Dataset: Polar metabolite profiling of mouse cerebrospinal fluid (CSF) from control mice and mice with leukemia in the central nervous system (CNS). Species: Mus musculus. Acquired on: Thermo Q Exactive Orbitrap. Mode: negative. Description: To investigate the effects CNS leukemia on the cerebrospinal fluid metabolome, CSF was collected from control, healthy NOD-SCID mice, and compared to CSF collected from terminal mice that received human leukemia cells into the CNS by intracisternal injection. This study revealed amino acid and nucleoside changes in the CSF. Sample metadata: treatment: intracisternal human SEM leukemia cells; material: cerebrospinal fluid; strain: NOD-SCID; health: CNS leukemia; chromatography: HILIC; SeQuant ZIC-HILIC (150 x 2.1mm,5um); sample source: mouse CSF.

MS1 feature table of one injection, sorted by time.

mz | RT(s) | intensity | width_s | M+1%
375.999 | 523 | 1.9e6 | 8 | -
333.064 | 523 | 1.9e6 | 14 | 5
469.030 | 523 | 1.9e6 | 7 | -
497.025 | 523 | 1.8e6 | 6 | 10
319.068 | 523 | 1.8e6 | 13 | 5
479.085 | 523 | 1.4e6 | 10 | 41
495.080 | 523 | 1.4e6 | 8 | 9
423.096 | 523 | 1.3e6 | 6 | -
241.036 | 523 | 1.3e6 | 6 | -
305.016 | 523 | 1.1e6 | 6 | -
481.101 | 523 | 1.1e6 | 5 | -
363.057 | 523 | 1.0e6 | 5 | -
289.030 | 523 | 9.9e5 | 5 | -
350.079 | 523 | 9.8e5 | 8 | -
322.049 | 523 | 9.4e5 | 10 | -
425.075 | 523 | 9.4e5 | 5 | -
364.070 | 523 | 8.9e5 | 5 | -
494.083 | 523 | 7.3e5 | 5 | -
274.057 | 523 | 6.1e5 | 3 | -
463.090 | 523 | 6.1e5 | 5 | -
350.054 | 523 | 6.1e5 | 8 | -
451.090 | 523 | 6.0e5 | 5 | -
332.044 | 523 | 5.9e5 | 5 | -
307.195 | 523 | 5.1e5 | 3 | -
376.089 | 523 | 5.1e5 | 5 | -
389.054 | 524 | 1.5e6 | 8 | -
361.058 | 524 | 9.8e5 | 6 | -
145.004 | 525 | 5.3e6 | 13 | -
148.022 | 525 | 2.5e6 | 16 | -
144.007 | 525 | 2.3e6 | 6 | -
336.058 | 525 | 1.8e6 | 5 | -
316.036 | 525 | 1.7e6 | 7 | -
193.035 | 525 | 1.7e6 | 11 | -
471.100 | 525 | 1.1e6 | 6 | -
249.025 | 525 | 1.0e6 | 13 | -
465.070 | 525 | 8.3e5 | 14 | -
407.085 | 525 | 7.9e5 | 5 | -
86.001 | 525 | 7.6e5 | 6 | -
275.054 | 525 | 7.5e5 | 5 | -
233.030 | 525 | 7.3e5 | 5 | -
392.064 | 525 | 7.1e5 | 6 | -
421.080 | 525 | 6.9e5 | 5 | -
263.089 | 525 | 6.4e5 | 5 | -
478.089 | 525 | 6.2e5 | 5 | -
377.054 | 525 | 6.1e5 | 5 | -
299.022 | 525 | 5.6e5 | 6 | -
345.028 | 526 | 3.5e6 | 10 | 22
427.074 | 526 | 3.3e6 | 10 | -
145.027 | 526 | 2.7e6 | 10 | -
132.868 | 526 | 2.6e6 | 10 | -
434.063 | 526 | 2.3e6 | 7 | -
390.049 | 526 | 2.2e6 | 6 | -
144.998 | 526 | 2.2e6 | 13 | -
145.030 | 526 | 2.1e6 | 10 | -
344.032 | 526 | 1.3e6 | 6 | -
255.015 | 526 | 1.1e6 | 13 | -
420.059 | 526 | 1.1e6 | 10 | -
145.255 | 526 | 9.3e5 | 6 | -
391.070 | 526 | 8.1e5 | 8 | -
409.068 | 526 | 7.1e5 | 8 | -
381.049 | 526 | 6.5e5 | 5 | -
236.078 | 526 | 5.4e5 | 6 | -
315.017 | 526 | 5.3e5 | 3 | -
422.100 | 526 | 5.2e5 | 5 | -
426.938 | 528 | 2.2e6 | 5 | -
586.993 | 528 | 1.9e6 | 3 | 23
276.988 | 528 | 8.3e5 | 5 | -
540.987 | 528 | 8.1e5 | 5 | -
118.051 | 528 | 2.7e6 | 24 | -
515.089 | 528 | 1.3e6 | 13 | -
423.060 | 528 | 7.9e5 | 13 | -
419.064 | 528 | 7.0e5 | 5 | -
229.959 | 528 | 6.8e5 | 5 | -
357.095 | 528 | 6.5e5 | 6 | -
332.068 | 528 | 6.4e5 | 5 | -
366.971 | 528 | 4.9e5 | 5 | -
304.036 | 528 | 4.3e5 | 5 | -
493.065 | 529 | 5.9e5 | 8 | -
154.993 | 530 | 2.3e6 | 27 | -
155.018 | 530 | 1.3e6 | 8 | -
112.988 | 530 | 1.2e6 | 8 | -
423.078 | 530 | 1.0e6 | 10 | -
491.155 | 530 | 9.7e5 | 6 | -
245.039 | 530 | 9.0e5 | 8 | -
431.064 | 530 | 8.8e5 | 6 | -
360.039 | 530 | 6.3e5 | 5 | -
383.084 | 530 | 4.6e5 | 5 | -
579.102 | 530 | 4.6e5 | 5 | -
275.041 | 531 | 2.4e6 | 20 | -
361.023 | 531 | 2.2e6 | 6 | 3
500.126 | 531 | 1.9e6 | 4 | 7
355.052 | 531 | 1.6e6 | 9 | -
154.062 | 531 | 1.5e6 | 8 | -
218.033 | 531 | 1.4e6 | 11 | -
437.075 | 531 | 1.4e6 | 6 | 33
350.042 | 531 | 1.3e6 | 11 | -
72.943 | 531 | 1.2e6 | 17 | -
222.992 | 531 | 1.0e6 | 8 | -
429.090 | 531 | 9.2e5 | 14 | -
345.046 | 531 | 7.7e5 | 5 | -
360.026 | 531 | 7.5e5 | 6 | -
523.075 | 531 | 6.6e5 | 11 | -
481.100 | 531 | 6.3e5 | 5 | -
483.100 | 531 | 5.8e5 | 5 | -
251.041 | 531 | 5.8e5 | 5 | -
321.028 | 531 | 5.0e5 | 5 | -
412.074 | 531 | 4.8e5 | 8 | -
185.004 | 533 | 4.4e6 | 19 | -
214.997 | 533 | 3.2e6 | 14 | -
220.046 | 533 | 2.5e6 | 23 | -
378.037 | 533 | 2.1e6 | 7 | -
333.028 | 533 | 1.3e6 | 16 | -
422.004 | 533 | 1.1e6 | 5 | -
188.057 | 533 | 9.9e5 | 11 | -
403.053 | 533 | 9.1e5 | 32 | -
349.023 | 533 | 7.2e5 | 6 | -
485.079 | 533 | 6.8e5 | 11 | -
298.057 | 533 | 5.0e5 | 10 | -
332.031 | 533 | 4.6e5 | 6 | -
351.038 | 534 | 4.4e6 | 10 | 18
323.043 | 534 | 3.0e6 | 9 | -
423.090 | 534 | 1.6e6 | 8 | 28
586.993 | 534 | 5.1e6 | 3 | -
307.031 | 534 | 5.1e6 | 10 | -
319.048 | 534 | 1.7e6 | 8 | -
276.988 | 534 | 1.3e6 | 3 | -
259.985 | 534 | 9.9e5 | 3 | -
367.033 | 534 | 9.9e5 | 12 | -
123.061 | 534 | 9.8e5 | 6 | -
322.047 | 534 | 9.2e5 | 7 | -
279.036 | 534 | 8.3e5 | 7 | -
371.061 | 534 | 5.8e5 | 5 | -
393.080 | 534 | 5.6e5 | 6 | -
239.020 | 534 | 5.6e5 | 6 | -
352.973 | 534 | 5.3e5 | 5 | -
88.988 | 536 | 4.9e6 | 115 | -
197.808 | 536 | 4.3e6 | 6 | -
195.811 | 536 | 3.1e6 | 6 | -
409.080 | 536 | 3.0e6 | 12 | -
196.025 | 536 | 2.8e6 | 11 | -
162.839 | 536 | 2.3e6 | 6 | -
160.842 | 536 | 2.3e6 | 6 | -
199.805 | 536 | 2.2e6 | 6 | -
426.938 | 536 | 2.0e6 | 5 | -
362.994 | 536 | 1.5e6 | 5 | -
283.023 | 536 | 1.2e6 | 10 | -
371.019 | 536 | 9.4e5 | 12 | -
118.999 | 536 | 8.8e5 | 14 | -
183.030 | 536 | 6.2e5 | 17 | -
228.052 | 536 | 5.9e5 | 3 | -
224.996 | 536 | 5.2e5 | 3 | -
249.042 | 536 | 5.1e5 | 3 | -
321.985 | 536 | 5.0e5 | 6 | -
263.088 | 536 | 4.6e5 | 8 | -
366.971 | 536 | 4.3e5 | 10 | -
347.043 | 536 | 4.3e5 | 6 | -
371.047 | 537 | 4.1e6 | 11 | 17
237.062 | 538 | 5.3e6 | 22 | 12
287.041 | 538 | 4.0e6 | 11 | -
168.012 | 538 | 2.4e6 | 19 | -
439.149 | 538 | 2.0e6 | 8 | 21
130.062 | 538 | 1.8e6 | 13 | -
197.022 | 538 | 1.4e6 | 27 | -
132.868 | 538 | 1.2e6 | 8 | -
223.046 | 538 | 1.1e6 | 14 | -
188.020 | 538 | 1.0e6 | 6 | -
343.052 | 538 | 1.0e6 | 15 | -
408.084 | 538 | 9.7e5 | 10 | -
321.001 | 538 | 9.4e5 | 6 | -
397.111 | 538 | 8.6e5 | 8 | -
207.051 | 538 | 6.8e5 | 44 | -
137.025 | 538 | 6.5e5 | 8 | -
399.079 | 538 | 6.0e5 | 5 | -
509.096 | 538 | 5.2e5 | 26 | -
403.089 | 538 | 5.0e5 | 17 | -
272.041 | 538 | 5.0e5 | 5 | -
376.090 | 538 | 4.9e5 | 5 | -
227.020 | 538 | 4.6e5 | 5 | -
359.047 | 539 | 1.3e6 | 11 | -
357.068 | 539 | 4.9e6 | 7 | 12
331.073 | 539 | 2.4e6 | 17 | -
165.050 | 539 | 2.3e6 | 6 | -
327.057 | 539 | 2.2e6 | 10 | 15
341.037 | 539 | 1.9e6 | 6 | -
165.028 | 539 | 1.5e6 | 6 | -
391.089 | 539 | 1.4e6 | 14 | -
325.998 | 539 | 1.3e6 | 5 | -
255.992 | 539 | 1.1e6 | 7 | -
419.084 | 539 | 9.0e5 | 19 | -
387.025 | 539 | 7.8e5 | 6 | -
363.094 | 539 | 6.9e5 | 11 | -
253.056 | 539 | 5.9e5 | 6 | -
301.057 | 539 | 4.5e5 | 10 | -
435.093 | 539 | 4.3e5 | 3 | -
321.094 | 539 | 4.3e5 | 10 | -
294.083 | 540 | 7.7e5 | 10 | -
345.068 | 541 | 4.1e6 | 10 | 10
373.045 | 541 | 3.8e6 | 9 | -
369.085 | 541 | 3.8e6 | 11 | 16
262.057 | 541 | 2.6e6 | 15 | -
